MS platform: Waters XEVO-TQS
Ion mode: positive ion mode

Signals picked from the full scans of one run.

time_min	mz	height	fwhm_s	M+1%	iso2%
1.49	105.876	2.6e6	21	-	-
1.49	130.070	2.1e6	7	-	-
1.49	138.711	2.0e6	6	-	-
1.49	182.875	1.8e6	6	-	-
1.50	131.735	2.9e6	50	-	-
1.50	171.162	2.8e6	20	-	-
1.50	132.567	2.5e6	11	-	-
1.50	132.887	2.5e6	7	-	-
1.50	178.970	2.2e6	7	-	-
1.50	174.938	2.2e6	10	-	-
1.50	97.044	2.0e6	13	-	-
1.50	133.975	1.8e6	12	-	-
1.52	149.464	6.1e6	11	-	-
1.52	131.607	4.4e6	53	-	-
1.52	140.503	3.8e6	25	-	-
1.52	131.671	3.4e6	22	-	-
1.52	219.166	3.3e6	17	-	-
1.52	150.424	2.9e6	6	-	-
1.52	140.567	2.9e6	19	-	-
1.52	131.799	2.7e6	10	-	-
1.52	159.961	2.0e6	7	-	-
1.54	150.360	5.9e6	8	-	-
1.54	256.545	3.6e6	11	-	-
1.54	132.119	2.7e6	8	-	-
1.54	119.062	2.5e6	9	-	-
1.55	141.271	2.2e6	14	-	-
1.57	199.644	5.5e6	25	-	-
1.57	74.322	3.8e6	24	-	-
1.57	131.927	3.0e6	18	-	-
1.57	55.760	2.7e6	15	-	-
1.57	127.510	2.4e6	6	-	-
1.57	130.134	2.3e6	8	-	-
1.57	143.191	2.3e6	9	-	-
1.57	112.853	2.3e6	21	-	-
1.57	161.561	2.0e6	7	-	-
1.59	278.562	4.2e6	23	-	-
1.59	144.792	3.3e6	42	-	-
1.59	131.863	3.0e6	19	-	-
1.59	59.345	2.9e6	22	-	-
1.59	116.181	2.9e6	15	-	-
1.59	129.814	2.5e6	12	-	-
1.59	130.198	2.0e6	13	-	-
1.60	115.669	3.3e6	156	-	-
1.60	256.993	2.6e6	16	-	-
1.60	56.144	2.6e6	11	-	-
1.60	105.812	2.5e6	15	-	-
1.60	127.574	2.1e6	5	-	-
1.60	100.116	2.1e6	12	-	-
1.62	200.220	4.3e6	40	-	-
1.62	132.247	3.1e6	12	-	-
1.62	165.977	2.6e6	13	-	-
1.62	183.195	2.5e6	5	-	-
1.64	132.759	3.1e6	17	-	-
1.64	218.525	2.7e6	19	-	-
1.64	113.109	2.5e6	13	-	-
1.64	85.011	2.4e6	18	-	-
1.64	170.842	2.4e6	22	-	-
1.64	99.732	2.0e6	7	-	-
1.65	219.038	4.0e6	29	-	-
1.65	156.953	3.0e6	17	-	-
1.65	112.981	2.9e6	10	-	-
1.65	156.569	2.3e6	12	-	-
1.65	130.006	2.2e6	10	-	-
1.67	278.498	3.7e6	9	-	-
1.67	199.324	2.5e6	28	-	-
1.67	177.370	2.1e6	8	-	-
1.67	55.824	2.1e6	6	-	-
1.69	61.009	3.6e6	14	-	-
1.69	124.246	3.2e6	17	-	-
1.69	85.139	3.0e6	16	-	-
1.69	132.183	2.9e6	48	-	-
1.69	176.410	2.5e6	8	-	-
1.69	157.017	2.1e6	8	-	-
1.70	347.752	4.9e6	5	-	-
1.70	218.846	4.2e6	37	-	-
1.70	55.888	3.2e6	17	-	-
1.70	131.991	3.1e6	19	-	-
1.70	198.556	3.0e6	23	-	-
1.70	129.942	2.6e6	12	-	-
1.70	127.638	2.6e6	10	-	-
1.70	60.689	2.6e6	9	-	-
1.70	199.260	2.4e6	14	-	-
1.70	84.563	2.0e6	5	-	-
1.70	99.860	1.8e6	8	-	-
1.72	347.624	7.0e6	5	-	-
1.72	347.944	6.5e6	5	-	-
1.72	348.008	6.2e6	6	-	-
1.72	347.880	6.0e6	6	-	-
1.72	347.688	5.5e6	5	-	-
1.72	347.816	5.3e6	6	-	-
1.72	348.072	4.6e6	4	-	-
1.72	130.838	2.9e6	5	-	-
1.72	73.426	2.8e6	5	-	-
1.72	129.750	2.3e6	13	-	-
1.72	162.073	2.1e6	9	-	-
1.74	347.496	5.3e6	5	-	-
1.74	140.375	4.5e6	34	-	-
1.74	347.368	3.8e6	5	-	-
1.74	348.136	3.6e6	5	-	-
1.74	106.132	2.9e6	14	-	-
1.74	85.075	2.8e6	6	-	-
1.74	140.567	2.3e6	6	-	-
1.75	60.881	3.6e6	44	-	-
1.75	87.635	2.4e6	6	-	-
1.75	131.094	2.4e6	9	-	-
1.77	278.690	3.8e6	85	-	-
1.77	161.881	2.4e6	7	-	-
1.80	158.297	6.7e6	24	-	-
1.80	123.798	6.3e6	21	-	-
1.80	198.428	4.6e6	11	-	-
1.80	99.732	4.6e6	19	-	-
1.80	198.876	4.3e6	25	-	-
1.80	115.605	4.2e6	16	-	-
1.80	198.620	3.9e6	50	-	-
1.80	140.631	3.6e6	56	-	-
1.80	140.887	3.5e6	35	-	-
1.80	256.737	3.2e6	23	-	-
1.80	157.081	3.1e6	43	-	-
1.80	256.801	2.9e6	11	-	-
1.82	121.558	7.1e6	8	-	-
1.82	158.361	7.1e6	20	-	-
1.82	167.385	7.1e6	7	-	-
1.82	185.051	7.1e6	5	-	-
1.82	206.685	7.1e6	6	-	-
1.82	200.028	7.0e6	14	-	-
1.82	206.557	6.8e6	5	-	-
1.82	204.380	6.8e6	8	-	-
1.82	183.515	6.8e6	9	-	-
1.82	184.347	6.8e6	7	-	-
1.82	207.005	6.7e6	5	-	-
1.82	122.134	6.7e6	14	-	-
1.82	122.070	6.7e6	9	-	-
1.82	118.101	6.6e6	14	-	-
1.82	117.909	6.6e6	15	-	-
1.82	155.672	6.5e6	14	-	-
1.82	143.191	6.5e6	9	-	-
1.82	206.493	6.4e6	5	-	-
1.82	206.429	6.4e6	6	-	-
1.82	144.536	6.4e6	9	-	-
1.82	183.451	6.4e6	13	-	-
1.82	155.992	6.3e6	15	-	-
1.82	181.339	6.3e6	8	-	-
1.82	208.989	6.3e6	6	-	-
1.82	199.836	6.3e6	16	-	-
1.82	208.669	6.3e6	5	-	-
1.82	121.814	6.2e6	18	-	-
1.82	117.653	6.2e6	14	-	-
1.82	155.736	6.2e6	10	-	-
1.82	185.115	6.1e6	10	-	-
1.82	167.321	6.1e6	7	-	-
1.82	123.734	6.1e6	16	-	-
1.82	165.273	6.1e6	19	-	-
1.82	121.878	6.1e6	18	-	-
1.82	181.275	6.0e6	11	-	-
1.82	121.494	6.0e6	14	-	-
1.82	121.942	6.0e6	16	-	-
1.82	207.133	6.0e6	6	-	-
1.82	157.337	5.9e6	12	-	-
1.82	123.990	5.9e6	20	-	-
1.82	183.195	5.9e6	11	-	-
1.82	146.776	5.8e6	6	-	-
1.82	118.293	5.7e6	16	-	-
1.82	143.319	5.7e6	10	-	-
1.82	142.295	5.6e6	13	-	-
1.82	144.728	5.5e6	12	-	-
1.82	155.928	5.5e6	14	-	-
1.82	144.408	5.5e6	4	-	-
1.82	181.851	5.4e6	4	-	-
1.82	166.937	5.4e6	9	-	-
1.82	164.313	5.4e6	10	-	-
1.82	155.864	5.3e6	18	-	-
1.82	145.112	5.3e6	18	-	-
1.82	208.797	5.2e6	5	-	-
1.82	182.043	5.2e6	10	-	-
1.82	199.068	5.2e6	19	-	-
1.82	185.179	5.1e6	10	-	-
1.82	181.723	5.0e6	10	-	-
1.82	183.387	4.9e6	12	-	-
1.82	142.487	4.9e6	13	-	-
1.82	144.152	4.9e6	11	-	-
1.82	123.478	4.9e6	12	-	-
1.82	156.056	4.9e6	17	-	-
1.82	145.176	4.8e6	18	-	-
1.82	155.608	4.8e6	12	-	-
1.82	144.216	4.8e6	17	-	-
1.82	256.673	4.7e6	13	-	-
1.82	156.633	4.7e6	15	-	-
1.82	182.107	4.6e6	4	-	-
1.82	181.979	4.6e6	8	-	-
1.82	209.117	4.5e6	6	-	-
1.82	130.902	4.3e6	12	-	-
1.82	159.257	4.3e6	18	-	-
1.82	121.430	4.3e6	10	-	-
1.82	166.809	4.3e6	16	-	-
1.82	166.681	4.2e6	14	-	-
1.82	155.480	4.2e6	14	-	-
1.82	116.373	4.1e6	42	-	-
1.82	256.545	4.1e6	14	-	-
1.82	198.492	4.0e6	6	-	-
1.82	161.369	4.0e6	11	-	-
1.82	155.800	3.9e6	21	-	-
1.82	140.759	3.9e6	16	-	-
1.82	166.617	3.9e6	11	-	-
1.82	166.297	3.9e6	4	-	-
1.82	156.761	3.8e6	59	-	-
1.82	156.889	3.7e6	7	-	-
1.82	115.477	3.7e6	16	-	-
1.82	186.011	3.6e6	13	-	-
1.82	183.259	3.5e6	11	-	-
1.82	130.966	3.2e6	15	-	-
1.82	159.321	3.2e6	10	-	-
1.82	134.039	3.1e6	14	-	-
1.82	161.433	3.1e6	10	-	-
1.82	159.769	3.1e6	17	-	-
1.84	144.600	6.7e6	9	-	-
1.84	144.856	5.6e6	9	-	-
1.84	167.065	5.4e6	14	-	-
1.84	184.283	4.4e6	24	-	-
1.84	156.120	4.3e6	17	-	-
1.84	199.132	4.2e6	36	-	-
1.84	162.009	3.6e6	5	-	-
1.84	61.137	3.4e6	18	-	-
1.84	130.582	3.3e6	11	-	-
1.84	141.015	3.3e6	27	-	-
1.84	132.119	3.1e6	16	-	-
1.85	196.700	4.0e6	15	-	-
1.85	60.625	3.6e6	107	-	-
1.89	121.622	4.9e6	17	-	-
1.89	176.474	4.6e6	59	-	-
1.89	155.544	4.3e6	12	-	-
1.89	112.853	2.7e6	6	-	-
1.89	131.927	2.4e6	12	-	-
1.90	88.147	3.7e6	59	-	-
1.90	132.055	3.5e6	9	-	-
1.90	98.196	3.3e6	47	-	-
1.90	112.981	3.2e6	14	-	-
1.92	140.695	4.5e6	23	-	-
1.92	131.863	3.7e6	20	-	-
1.92	198.684	3.6e6	29	-	-
1.92	173.914	3.2e6	8	-	-
1.92	99.988	3.1e6	18	-	-
1.92	218.846	2.8e6	11	-	-
1.92	140.567	2.8e6	14	-	-
1.94	148.504	7.1e6	10	-	-
1.94	148.632	6.9e6	11	-	-
1.94	148.568	6.9e6	12	-	-
1.94	148.440	6.2e6	10	-	-
1.94	149.208	4.8e6	9	-	-
1.94	149.272	4.0e6	15	-	-
1.94	138.775	3.5e6	9	-	-
1.94	113.109	2.9e6	11	-	-
1.94	112.917	2.8e6	40	-	-
1.94	105.748	2.4e6	6	-	-
1.94	55.760	2.2e6	5	-	-
1.96	87.379	5.5e6	11	-	-
1.96	218.910	3.8e6	100	-	-
1.96	87.827	3.3e6	25	-	-
1.97	121.110	3.5e6	8	-	-
1.97	278.690	3.2e6	12	-	-
1.97	120.982	2.5e6	7	-	-
1.99	105.876	3.5e6	10	-	-
1.99	140.951	3.1e6	25	-	-
1.99	110.549	3.1e6	34	-	-
1.99	185.115	2.7e6	4	-	-
2.01	127.830	4.8e6	23	-	-
2.01	131.991	4.1e6	53	-	-
2.01	131.735	3.6e6	20	-	-
2.01	130.966	3.2e6	32	-	-
2.01	199.324	3.0e6	31	-	-
2.01	131.607	2.7e6	10	-	-
2.01	131.159	2.6e6	7	-	-
2.02	143.191	3.3e6	13	-	-
2.02	99.860	2.8e6	10	-	-
2.02	61.201	2.6e6	18	-	-
2.02	140.887	2.5e6	4	-	-
2.02	159.321	1.9e6	7	-	-
2.04	88.083	3.6e6	38	-	-
2.04	97.620	3.5e6	136	-	-
2.04	88.211	3.2e6	13	-	-
2.04	85.203	3.1e6	45	-	-
2.04	106.004	2.8e6	6	-	-
2.06	113.045	4.9e6	7	-	-
2.06	84.819	3.2e6	56	-	-
2.06	74.322	3.1e6	23	-	-
2.06	177.306	3.0e6	13	-	-
2.06	97.556	2.8e6	23	-	-
2.06	129.686	2.2e6	21	-	-
2.06	69.778	2.1e6	10	-	-
2.07	218.590	3.8e6	19	-	-
2.07	128.214	3.5e6	71	-	-
2.07	130.454	2.3e6	10	-	-
2.09	130.774	3.2e6	13	-	-
2.09	84.691	2.6e6	8	-	-
2.09	199.196	2.6e6	9	-	-
2.09	138.839	2.5e6	9	-	-
2.09	115.477	2.0e6	11	-	-
2.11	99.924	2.4e6	11	-	-
2.11	88.275	2.3e6	9	-	-
2.11	70.034	2.3e6	8	-	-
2.12	60.945	5.1e6	115	-	-
2.12	61.137	3.8e6	26	-	-
2.12	127.574	3.2e6	32	-	-
2.12	116.181	2.9e6	27	-	-
2.12	128.342	2.8e6	18	-	-
2.12	118.357	2.2e6	6	-	-
2.14	140.759	3.2e6	12	-	-
2.14	73.426	2.5e6	9	-	-
2.16	110.485	2.5e6	20	-	-
2.16	105.812	2.3e6	11	-	-
2.16	112.661	2.1e6	9	-	-
2.17	139.031	2.6e6	11	-	-
2.17	256.545	2.5e6	8	-	-
2.17	69.906	2.2e6	9	-	-
2.17	82.131	2.2e6	10	-	-
2.19	142.487	3.5e6	18	-	-
2.19	144.088	3.2e6	11	-	-
2.19	132.567	3.1e6	10	-	-
2.19	139.095	3.0e6	6	-	-
2.19	112.789	2.8e6	36	-	-
2.19	182.555	1.8e6	12	-	-
2.21	122.262	4.4e6	19	-	-
2.21	131.671	3.6e6	77	-	-
2.21	143.768	3.5e6	19	-	-
2.21	113.109	3.4e6	8	-	-
2.21	140.567	3.1e6	71	-	-
2.21	166.041	2.8e6	6	-	-
2.21	161.945	2.7e6	24	-	-
2.21	165.977	2.1e6	11	-	-
2.21	174.746	2.1e6	11	-	-
2.21	115.541	2.1e6	7	-	-
2.22	279.202	3.4e6	26	-	-
2.22	130.646	3.0e6	10	-	-
2.22	99.668	2.7e6	10	-	-
2.22	145.176	2.4e6	10	-	-
2.22	113.173	2.3e6	7	-	-
2.24	144.792	2.8e6	25	-	-
2.24	84.755	2.7e6	27	-	-
2.24	155.864	2.5e6	8	-	-
2.24	161.561	1.9e6	10	-	-
2.26	127.638	5.2e6	80	-	-
2.26	55.888	3.2e6	21	-	-
2.26	60.497	2.7e6	30	-	-
2.26	130.070	2.5e6	8	-	-
2.26	113.237	2.5e6	5	-	-
2.26	200.988	1.8e6	10	-	-
2.27	87.891	3.3e6	29	-	-
2.27	140.887	2.7e6	18	-	-
2.27	170.714	2.4e6	6	-	-
2.27	185.115	2.3e6	8	-	-
2.29	279.266	4.0e6	11	-	-
2.29	60.689	3.7e6	34	-	-
2.29	112.725	3.3e6	11	-	-
2.29	55.760	2.7e6	16	-	-
2.29	129.622	2.2e6	8	-	-
2.31	60.817	4.0e6	139	-	-
2.31	111.317	3.6e6	54	-	-
2.31	138.967	3.1e6	12	-	-
2.31	84.883	2.9e6	62	-	-
2.31	131.030	2.7e6	23	-	-
2.31	114.709	2.5e6	8	-	-
2.31	96.980	2.3e6	16	-	-
2.32	128.150	3.8e6	53	-	-
2.32	88.211	3.3e6	36	-	-
2.32	87.635	3.2e6	19	-	-
2.32	157.017	2.6e6	30	-	-
2.32	159.897	2.4e6	13	-	-
2.32	184.603	2.4e6	9	-	-
2.32	104.148	2.4e6	7	-	-
2.32	131.223	2.3e6	6	-	-
2.32	127.510	2.2e6	12	-	-
2.32	155.672	2.2e6	8	-	-
2.32	160.025	2.0e6	12	-	-
2.32	178.842	1.8e6	8	-	-
2.34	128.022	4.0e6	57	-	-
2.34	218.654	3.2e6	14	-	-
2.34	130.902	3.1e6	34	-	-
2.34	132.119	2.8e6	43	-	-
2.34	106.004	2.7e6	29	-	-
2.34	140.439	1.7e6	8	-	-
2.36	177.370	2.9e6	20	-	-
2.36	115.541	2.8e6	100	-	-
2.36	132.183	2.5e6	17	-	-
2.36	56.144	2.3e6	19	-	-
2.36	85.011	2.1e6	6	-	-
2.36	184.347	2.0e6	9	-	-
2.37	181.275	4.6e6	37	-	-
2.37	155.800	3.0e6	14	-	-
2.37	96.852	2.9e6	22	-	-
2.37	218.525	2.4e6	10	-	-
2.37	132.247	2.4e6	21	-	-
2.37	106.132	2.0e6	15	-	-
2.39	124.246	2.8e6	34	-	-
2.39	198.492	2.4e6	24	-	-
2.41	130.710	3.1e6	35	-	-
2.41	141.143	2.8e6	26	-	-
2.41	199.260	2.7e6	10	-	-
2.41	162.137	2.0e6	11	-	-
2.41	115.413	1.8e6	7	-	-
2.42	142.359	3.3e6	9	-	-
2.42	74.834	2.6e6	6	-	-
